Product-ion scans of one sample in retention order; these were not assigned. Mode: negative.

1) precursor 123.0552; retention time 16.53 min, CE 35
123.0553; 1000
81.0445; 849
82.0285; 200
65.0132; 165
58.0286; 152
64.0180; 138
95.0125; 85
96.0443; 77
83.0130; 69
63.9389; 59
66.0084; 54
73.0436; 54
87.0828; 52

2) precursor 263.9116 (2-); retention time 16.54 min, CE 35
224.9426; 1000
237.9323; 807
250.9230; 707
215.9375; 553
225.4427; 504
250.9089; 501
263.9118; 373
259.9267; 318
217.2712; 313
238.4328; 308
251.4224; 304
259.4283; 261
216.4378; 244
202.9476; 223

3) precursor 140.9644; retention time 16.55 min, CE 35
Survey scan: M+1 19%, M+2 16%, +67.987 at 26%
74.9925; 1000
63.9612; 47

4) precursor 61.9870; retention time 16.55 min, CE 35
61.9871; 1000
61.9952; 343
60.9919; 6

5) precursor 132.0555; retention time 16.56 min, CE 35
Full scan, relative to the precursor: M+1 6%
91.0289; 1000
132.0556; 814
67.0289; 645
105.0446; 324
74.9925; 216
81.0446; 199
65.0133; 141
93.0000; 80
64.0181; 71
58.0286; 42
50.0024; 35
62.0008; 29
63.9529; 28
120.0354; 27

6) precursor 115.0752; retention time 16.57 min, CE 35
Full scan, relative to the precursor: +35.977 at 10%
115.0753; 1000
74.9925; 466
97.9299; 191
73.0394; 149
71.0489; 128
71.0125; 82

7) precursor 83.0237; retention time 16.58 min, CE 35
83.0238; 1000
65.0133; 13
68.0003; 6
56.0004; 5

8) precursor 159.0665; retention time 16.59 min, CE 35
78.9176; 1000
74.9926; 876
106.0398; 743
159.0666; 638
65.0133; 452
132.0557; 412
76.9901; 222
118.0399; 165
93.0527; 156
135.9816; 132
119.0477; 114
118.9409; 108
132.9832; 98
91.0289; 91

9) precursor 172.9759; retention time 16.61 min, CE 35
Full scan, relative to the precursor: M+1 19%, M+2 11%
132.9833; 1000
172.9761; 847
74.9926; 482
90.9702; 136
154.9468; 94
132.0556; 88
154.9588; 82
146.0350; 65
91.0290; 43
65.0133; 43
119.0239; 29
67.0289; 26
133.9842; 25
131.0352; 24

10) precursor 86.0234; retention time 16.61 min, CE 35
86.0235; 1000
72.5061; 96
72.6974; 87
76.4853; 84
67.2595; 84
64.0496; 82
52.0816; 81
52.1904; 80
69.6192; 77
66.6978; 77
72.6628; 74
66.3541; 74
77.7469; 73
62.6906; 73

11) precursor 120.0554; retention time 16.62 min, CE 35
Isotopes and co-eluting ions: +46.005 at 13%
120.0556; 1000
79.0289; 32
65.0133; 30
94.9918; 27
93.0081; 20
76.0346; 12
86.9063; 11
98.9849; 11
66.9109; 10
81.9515; 9

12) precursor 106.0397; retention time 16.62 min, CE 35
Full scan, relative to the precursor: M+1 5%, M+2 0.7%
106.0398; 1000
65.0133; 140
64.0180; 109
79.0288; 9

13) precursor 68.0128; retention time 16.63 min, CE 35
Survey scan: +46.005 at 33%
68.0129; 1000
50.0024; 355
65.9973; 32

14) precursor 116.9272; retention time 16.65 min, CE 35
116.9273; 1000
99.9245; 186
90.0085; 23
73.0283; 18

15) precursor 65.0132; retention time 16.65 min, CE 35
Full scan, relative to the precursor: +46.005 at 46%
65.0133; 1000
64.0054; 25
64.9690; 10

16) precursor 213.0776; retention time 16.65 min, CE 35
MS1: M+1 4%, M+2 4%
213.0780; 1000
64.9690; 208
149.1155; 122
63.9612; 108
147.0998; 76
142.0041; 46
93.0527; 35
141.0005; 34
92.0493; 33
136.0427; 26
157.0153; 21
148.1123; 15
137.0462; 15
65.9685; 14

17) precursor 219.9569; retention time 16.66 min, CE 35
74.9925; 1000
59.0356; 191
167.9975; 187
161.8040; 175
195.8092; 165
77.9760; 162
144.8897; 144

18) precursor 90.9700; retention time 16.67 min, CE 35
90.9701; 1000
74.9895; 97
50.0024; 40
64.0182; 10

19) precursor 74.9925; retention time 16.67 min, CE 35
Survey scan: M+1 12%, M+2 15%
74.9925; 1000

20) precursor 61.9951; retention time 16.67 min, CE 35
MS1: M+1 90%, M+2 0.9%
61.9871; 1000
61.9952; 353
60.9919; 5

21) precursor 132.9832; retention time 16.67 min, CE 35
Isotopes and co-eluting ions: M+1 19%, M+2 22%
132.9832; 1000
74.9925; 80
93.0001; 26
106.0399; 17
91.0289; 13
65.0132; 12

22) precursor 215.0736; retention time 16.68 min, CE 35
215.0736; 1000
66.9648; 229
148.9609; 192
149.1156; 133
65.9570; 113
147.0998; 73
174.9404; 48
143.9998; 46
142.9964; 40
144.0079; 40
93.0527; 33
192.9510; 29
132.9833; 29
159.0107; 27

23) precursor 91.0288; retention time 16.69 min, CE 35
91.0289; 1000
74.9895; 360
50.0024; 270
64.0180; 46
59.9660; 39
58.9836; 26

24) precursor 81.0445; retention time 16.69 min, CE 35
81.0445; 1000
65.0133; 188
64.0181; 53
79.0824; 12

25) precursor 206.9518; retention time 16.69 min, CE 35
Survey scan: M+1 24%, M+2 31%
206.9518; 1000
132.9833; 65
74.9924; 12
188.9411; 6

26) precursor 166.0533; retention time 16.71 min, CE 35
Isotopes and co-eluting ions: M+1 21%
166.0536; 1000
79.9561; 473
122.0318; 56
124.0507; 54
80.9639; 40
74.9926; 37
82.0399; 31
97.0396; 30
81.0445; 30
123.0553; 25
150.0078; 18
148.0864; 13

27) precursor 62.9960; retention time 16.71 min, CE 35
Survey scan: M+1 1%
62.9961; 1000
60.9919; 5

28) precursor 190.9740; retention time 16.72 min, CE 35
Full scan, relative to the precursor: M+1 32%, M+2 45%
190.9742; 1000
164.9386; 56
150.9584; 22
90.9701; 20
132.9833; 15
134.9807; 7
74.9926; 6
172.9635; 6
108.0554; 5

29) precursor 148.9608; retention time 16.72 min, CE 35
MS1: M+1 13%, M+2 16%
148.9609; 1000
74.9925; 573
106.0398; 22
75.9933; 18

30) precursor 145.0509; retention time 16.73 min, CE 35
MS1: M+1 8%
118.0399; 1000
145.0514; 320
100.9246; 249
77.0133; 117
65.0132; 67
50.0206; 64
83.0491; 62
75.9653; 56
66.9420; 56

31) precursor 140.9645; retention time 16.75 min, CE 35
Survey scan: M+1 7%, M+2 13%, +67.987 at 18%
74.9925; 1000
63.9613; 40
114.0085; 21

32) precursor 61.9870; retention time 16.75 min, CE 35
61.9871; 1000
61.9951; 335
60.9919; 6

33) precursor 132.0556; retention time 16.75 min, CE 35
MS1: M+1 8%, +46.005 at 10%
91.0289; 1000
132.0557; 938
67.0289; 674
105.0446; 280
81.0445; 204
74.9925; 195
65.0133; 134
64.0180; 62
77.0132; 47
58.0285; 39
90.0167; 36
50.0024; 34
65.0149; 25
93.0001; 24

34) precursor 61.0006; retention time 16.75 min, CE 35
60.9919; 1000

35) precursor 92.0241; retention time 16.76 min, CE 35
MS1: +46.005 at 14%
65.0133; 1000
92.0241; 681
50.0024; 93
75.9891; 27
64.0180; 24

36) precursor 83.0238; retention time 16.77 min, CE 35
83.0238; 1000
65.0133; 13
65.9973; 7

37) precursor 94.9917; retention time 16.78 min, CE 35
76.9688; 1000
94.9918; 194

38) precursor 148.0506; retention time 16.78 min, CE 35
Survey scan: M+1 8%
74.9926; 1000
148.0508; 378
106.0398; 138
65.0133; 111
146.0965; 110
121.0396; 86
92.0493; 69
65.9973; 51
105.0446; 46
57.0213; 28
113.8657; 27
82.0287; 25
81.0446; 25
64.0401; 24

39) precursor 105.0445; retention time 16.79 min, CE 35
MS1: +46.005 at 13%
105.0446; 1000
64.0180; 269
65.0132; 39
78.0338; 20
76.9899; 19

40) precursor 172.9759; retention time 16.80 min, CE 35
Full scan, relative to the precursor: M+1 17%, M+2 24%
132.9833; 1000
172.9760; 801
74.9925; 478
90.9701; 114
154.9588; 98
132.0557; 82
154.9468; 81
146.0349; 47
65.0133; 44
133.9840; 30
91.0289; 26
146.0713; 21

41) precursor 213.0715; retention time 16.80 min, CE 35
64.9690; 1000
149.1156; 634
63.9612; 524
147.0999; 392
142.0041; 250
141.0006; 185
93.0527; 176
92.0493; 153
136.0428; 142
157.0152; 102
65.9685; 83
148.1123; 82
156.0117; 74
137.0463; 70

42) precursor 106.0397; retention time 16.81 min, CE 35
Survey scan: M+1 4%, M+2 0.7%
106.0399; 1000
65.0133; 172
64.0180; 113
79.0290; 6

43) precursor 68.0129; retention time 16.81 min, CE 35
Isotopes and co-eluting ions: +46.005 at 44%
68.0129; 1000
50.0024; 393
65.9973; 30

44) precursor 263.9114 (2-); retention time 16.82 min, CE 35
224.9423; 1000
237.9323; 879
215.9372; 576
259.9273; 572
250.9229; 529
250.9092; 443
202.9475; 379
238.4327; 376
225.4424; 341
259.4292; 334
237.9199; 286
221.1507; 277
272.4181; 273
263.9120; 267

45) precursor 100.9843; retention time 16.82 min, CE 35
74.9926; 1000
58.0286; 358
56.9946; 326

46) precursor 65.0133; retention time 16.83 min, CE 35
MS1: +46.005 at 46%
65.0133; 1000
64.0055; 21
64.9691; 8

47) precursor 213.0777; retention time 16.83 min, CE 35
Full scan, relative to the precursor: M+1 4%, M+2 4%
213.0780; 1000
64.9690; 209
149.1156; 127
63.9612; 102
147.0999; 73
142.0042; 48
141.0006; 33
93.0527; 33
92.0493; 29
157.0153; 23
136.0428; 22
148.1122; 16
65.9684; 15
137.0465; 14

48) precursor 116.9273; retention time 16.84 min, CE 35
116.9274; 1000
99.9246; 199
90.0086; 37
73.0283; 21

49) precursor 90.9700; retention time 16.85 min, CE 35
90.9701; 1000
74.9896; 91
50.0024; 37
73.0049; 8
66.9873; 7

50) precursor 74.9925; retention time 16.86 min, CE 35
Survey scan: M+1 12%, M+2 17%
74.9926; 1000

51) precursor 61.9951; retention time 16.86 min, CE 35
61.9871; 1000
61.9952; 333
60.9919; 6

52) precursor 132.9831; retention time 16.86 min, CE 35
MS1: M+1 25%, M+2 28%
132.9833; 1000
74.9926; 93
93.0001; 35
65.0133; 16
106.0400; 16
91.0289; 13
92.0322; 9

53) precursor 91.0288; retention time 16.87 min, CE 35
91.0289; 1000
74.9895; 526
50.0024; 225
64.0181; 52
59.9662; 44
75.9609; 36
53.9434; 30

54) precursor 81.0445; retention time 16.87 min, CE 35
81.0446; 1000
65.0133; 180
64.0181; 54
76.0106; 11

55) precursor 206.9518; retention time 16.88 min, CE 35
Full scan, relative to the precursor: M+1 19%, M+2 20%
206.9519; 1000
132.9833; 66
74.9926; 12

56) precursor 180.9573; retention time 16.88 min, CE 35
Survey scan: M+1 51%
74.9926; 1000
140.9646; 407
158.9754; 135
180.9570; 44
170.1133; 23
165.9283; 23
154.0403; 22
146.1546; 21
85.0958; 20

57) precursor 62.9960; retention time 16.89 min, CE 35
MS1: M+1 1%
62.9961; 1000
60.9919; 5

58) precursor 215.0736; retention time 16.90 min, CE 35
215.0738; 1000
66.9649; 219
148.9610; 202
149.1156; 136
65.9570; 124
147.0999; 85
174.9404; 57
143.9998; 56
142.9966; 44
192.9510; 39
93.0528; 38
74.9926; 35
144.0081; 34
138.0385; 32

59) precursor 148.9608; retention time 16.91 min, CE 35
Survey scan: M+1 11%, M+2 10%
148.9609; 1000
74.9926; 586
106.0399; 24
75.9933; 20

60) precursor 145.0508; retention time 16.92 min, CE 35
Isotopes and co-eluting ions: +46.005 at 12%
118.0399; 1000
145.0510; 405
100.9246; 144
77.0133; 79
91.0289; 39
107.8808; 35
65.0133; 33
140.8747; 31
83.0678; 29
75.0498; 26

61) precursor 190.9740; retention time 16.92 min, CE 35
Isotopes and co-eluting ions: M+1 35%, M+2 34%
190.9742; 1000
164.9386; 52
150.9585; 23
90.9701; 21
132.9832; 17
74.9926; 7
108.0554; 5

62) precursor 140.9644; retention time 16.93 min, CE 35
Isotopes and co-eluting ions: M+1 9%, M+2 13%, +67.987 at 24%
74.9926; 1000
63.9612; 51

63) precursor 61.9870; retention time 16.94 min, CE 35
61.9872; 1000
61.9952; 345
60.9919; 7

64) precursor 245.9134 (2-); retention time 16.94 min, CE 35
232.9233; 1000
74.9925; 882
219.1022; 398
241.9402; 372
219.9340; 331
241.4414; 310
233.4242; 237
254.9304; 219
232.9337; 164
338.8963; 162
228.9510; 153
327.6229; 112
228.4517; 110
212.9272; 108

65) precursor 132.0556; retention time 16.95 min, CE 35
91.0289; 1000
132.0556; 990
67.0289; 782
105.0446; 357
74.9925; 266
81.0446; 240
65.0133; 155
64.0180; 83
92.9998; 46
58.0285; 34
77.0132; 33
130.0399; 33
90.0337; 30
121.1043; 27

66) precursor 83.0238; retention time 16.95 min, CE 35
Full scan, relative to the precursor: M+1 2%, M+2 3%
83.0238; 1000
65.0133; 19
56.0003; 7

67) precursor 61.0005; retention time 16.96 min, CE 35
60.9919; 1000

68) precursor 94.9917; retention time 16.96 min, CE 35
76.9688; 1000
94.9918; 200

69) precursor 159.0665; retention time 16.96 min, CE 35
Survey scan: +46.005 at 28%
78.9176; 1000
74.9926; 941
106.0399; 861
159.0666; 661
132.0556; 629
65.0133; 604
118.0398; 303
76.9901; 229
135.9816; 162
119.0477; 161
93.0527; 152
132.9833; 136
91.0290; 136
90.9701; 98

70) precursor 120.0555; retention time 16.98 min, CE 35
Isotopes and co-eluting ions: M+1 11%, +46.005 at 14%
120.0555; 1000
79.0289; 48
94.9918; 36
65.0133; 31
61.9870; 24
105.0321; 18
65.9974; 14
75.8855; 12

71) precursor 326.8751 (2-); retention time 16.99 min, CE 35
291.8911; 1000
313.8848; 830
274.9169; 583
278.9011; 559
292.3900; 484
287.9053; 467
300.8949; 406
279.4012; 312
265.9276; 308
275.4155; 301
261.9265; 275
352.8684; 249
265.9117; 249
304.8858; 226

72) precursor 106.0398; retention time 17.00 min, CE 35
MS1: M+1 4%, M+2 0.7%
106.0399; 1000
65.0133; 151
64.0180; 104
79.0289; 12
65.9551; 6
68.9495; 6

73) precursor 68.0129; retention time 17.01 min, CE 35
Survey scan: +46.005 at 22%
68.0130; 1000
50.0024; 427
65.9973; 28

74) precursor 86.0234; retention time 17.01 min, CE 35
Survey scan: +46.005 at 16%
86.0235; 1000
75.6598; 87
77.5093; 85
73.1899; 84
70.3241; 80
81.3390; 75
55.0619; 74
72.4706; 73
56.6024; 69
77.0880; 68
69.3415; 67

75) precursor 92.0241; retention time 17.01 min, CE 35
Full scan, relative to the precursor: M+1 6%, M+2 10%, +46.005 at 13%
65.0133; 1000
92.0241; 593
50.0024; 76
75.9890; 28
51.0058; 21

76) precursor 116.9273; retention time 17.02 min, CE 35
116.9274; 1000
99.9246; 190
90.0086; 26
73.0283; 23
59.0126; 5

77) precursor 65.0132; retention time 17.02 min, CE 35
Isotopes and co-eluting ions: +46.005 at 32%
65.0133; 1000
64.0055; 20
64.9691; 8

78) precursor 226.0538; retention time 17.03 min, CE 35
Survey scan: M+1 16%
156.0116; 1000
57.0333; 888
226.0539; 583
141.0005; 287
92.0493; 102
220.2641; 72
93.0334; 47
74.9925; 30
64.9692; 29
75.8801; 26
199.0619; 26
83.1023; 23
212.9443; 22
123.1315; 22

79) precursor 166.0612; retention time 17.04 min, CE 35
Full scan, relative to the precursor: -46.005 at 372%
79.9561; 1000
124.0506; 119
80.9639; 71
97.0396; 68
74.9927; 56
82.0399; 46
83.0238; 39
81.0446; 36
90.0082; 29
67.0289; 27
63.9178; 26
151.0522; 24

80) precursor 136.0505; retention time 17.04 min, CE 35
136.0506; 1000
96.0316; 375
106.0397; 361
67.0290; 262
65.0133; 238
109.0398; 237
118.0398; 217
63.9612; 208
94.0287; 197
78.9578; 192
94.0396; 161
92.0240; 140
75.9111; 138
81.8729; 124

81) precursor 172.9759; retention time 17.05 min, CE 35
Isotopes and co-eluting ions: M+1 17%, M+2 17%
132.9833; 1000
172.9760; 827
74.9926; 503
90.9701; 124
154.9588; 99
154.9464; 93
132.0556; 71
146.0352; 52
133.9840; 32
65.0133; 30
146.0714; 28
91.0288; 25
119.0239; 24

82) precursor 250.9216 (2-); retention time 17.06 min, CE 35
276.9424; 1000
237.9321; 999
224.9423; 903
215.9372; 726
217.4504; 649
237.9047; 490
238.4324; 382
268.9650; 366
225.4429; 301
202.9475; 281
250.9223; 281
74.9926; 264
237.9195; 229
232.9519; 223

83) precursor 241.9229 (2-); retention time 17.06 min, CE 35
241.9227; 1000
228.9331; 941
74.9926; 765
215.9432; 414
229.4333; 276
250.9390; 235
216.4435; 221
202.9532; 141
219.9272; 137
215.9545; 132
356.8932; 131
228.9444; 119
203.4539; 113
330.9154; 108

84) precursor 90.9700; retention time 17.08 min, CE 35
90.9701; 1000
74.9895; 91
50.0024; 37
64.0236; 9
59.0607; 7

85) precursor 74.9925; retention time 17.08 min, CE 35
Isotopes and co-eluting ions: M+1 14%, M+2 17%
74.9925; 1000

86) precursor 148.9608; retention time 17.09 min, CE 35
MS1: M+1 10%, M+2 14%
148.9609; 1000
74.9926; 550
106.0399; 20
90.9700; 14
75.9934; 12

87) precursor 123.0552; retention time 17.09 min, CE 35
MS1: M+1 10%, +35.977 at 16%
123.0554; 1000
81.0446; 879
82.0286; 285
64.0180; 150
65.0133; 78
95.0127; 77
58.0286; 68
83.0234; 62
96.0443; 61
82.0398; 58

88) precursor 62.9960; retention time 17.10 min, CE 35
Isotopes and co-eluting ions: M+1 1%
62.9961; 1000
60.9919; 6

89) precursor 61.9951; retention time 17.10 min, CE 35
61.9871; 1000
61.9952; 349
60.9919; 7

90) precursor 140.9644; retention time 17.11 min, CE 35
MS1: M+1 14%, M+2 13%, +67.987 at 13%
74.9926; 1000
63.9613; 55

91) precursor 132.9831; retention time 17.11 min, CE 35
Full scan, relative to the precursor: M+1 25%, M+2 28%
132.9833; 1000
74.9926; 89
93.0001; 27
106.0398; 15
65.0133; 13
91.0289; 12
67.0289; 5

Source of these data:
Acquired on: Q Exactive
Preparation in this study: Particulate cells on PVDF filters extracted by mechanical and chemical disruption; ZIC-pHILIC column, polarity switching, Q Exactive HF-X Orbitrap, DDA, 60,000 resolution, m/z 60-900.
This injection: latitude and longitude as deposited: 48.15 N, 123.01 W; setting: Puget Sound seawater, 8 m depth, summer; time: 12 hours; dose: 90 nM; treatment: 13C7,15N-labelled homarine; method: HILIC negative mode DDA; material: marine particulate matter on filter
Project: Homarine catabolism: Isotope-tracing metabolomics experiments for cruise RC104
